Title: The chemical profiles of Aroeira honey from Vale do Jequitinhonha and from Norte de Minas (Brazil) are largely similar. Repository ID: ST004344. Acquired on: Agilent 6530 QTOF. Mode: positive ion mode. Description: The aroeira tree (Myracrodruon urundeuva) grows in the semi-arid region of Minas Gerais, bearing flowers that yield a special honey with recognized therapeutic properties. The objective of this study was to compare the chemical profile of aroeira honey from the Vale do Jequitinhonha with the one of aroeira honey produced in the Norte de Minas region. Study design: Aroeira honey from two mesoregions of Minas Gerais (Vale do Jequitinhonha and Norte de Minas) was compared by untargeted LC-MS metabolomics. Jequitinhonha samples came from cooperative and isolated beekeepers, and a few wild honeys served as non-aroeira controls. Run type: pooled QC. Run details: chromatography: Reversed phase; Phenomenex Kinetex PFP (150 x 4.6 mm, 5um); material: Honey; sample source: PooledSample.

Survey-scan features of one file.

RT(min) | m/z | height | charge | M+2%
4.53 | 133.930 | 1.2e3 | - | -
4.56 | 277.147 | 1.9e3 | - | -
4.56 | 279.158 | 1.3e3 | - | -
4.56 | 146.061 | 1.2e3 | - | -
4.59 | 126.970 | 1.2e3 | - | -
4.59 | 152.071 | 1.1e3 | - | -
4.60 | 229.155 | 4.1e3 | - | -
4.61 | 230.142 | 1.5e3 | - | -
4.61 | 161.062 | 1.2e3 | - | -
4.61 | 110.060 | 1.1e3 | - | -
4.61 | 166.959 | 2.4e3 | - | -
4.61 | 142.948 | 1.5e3 | - | -
4.61 | 234.907 | 1.3e3 | - | -
4.61 | 236.151 | 1.1e3 | - | -
4.62 | 124.040 | 1.4e3 | - | -
4.63 | 124.964 | 1.2e3 | - | -
4.63 | 220.920 | 1.1e3 | - | -
4.63 | 174.093 | 1.1e3 | - | -
4.64 | 141.958 | 1.2e3 | - | -
4.64 | 207.032 | 1.1e3 | - | -
4.67 | 137.064 | 3.2e3 | - | -
4.67 | 119.036 | 1.2e3 | - | -
4.68 | 114.947 | 1.2e3 | - | -
4.69 | 303.148 | 1.3e3 | - | -
4.71 | 111.046 | 1.3e3 | - | -
4.72 | 168.950 | 1.3e3 | - | -
4.72 | 188.881 | 1.1e3 | - | -
4.73 | 116.932 | 1.3e3 | - | -
4.74 | 244.942 | 2.2e3 | - | -
4.74 | 243.943 | 1.1e3 | - | -
4.75 | 122.968 | 1.6e3 | - | -
4.75 | 170.997 | 1.4e3 | - | -
4.76 | 309.122 | 1.8e3 | - | -
4.76 | 124.933 | 1.3e3 | - | -
4.77 | 441.298 | 1.1e3 | - | -
4.78 | 144.104 | 1.2e3 | - | -
4.79 | 102.944 | 1.4e3 | - | -
4.80 | 258.134 | 2.9e3 | - | -
4.80 | 236.150 | 1.2e3 | - | -
4.80 | 154.978 | 1.1e3 | - | -
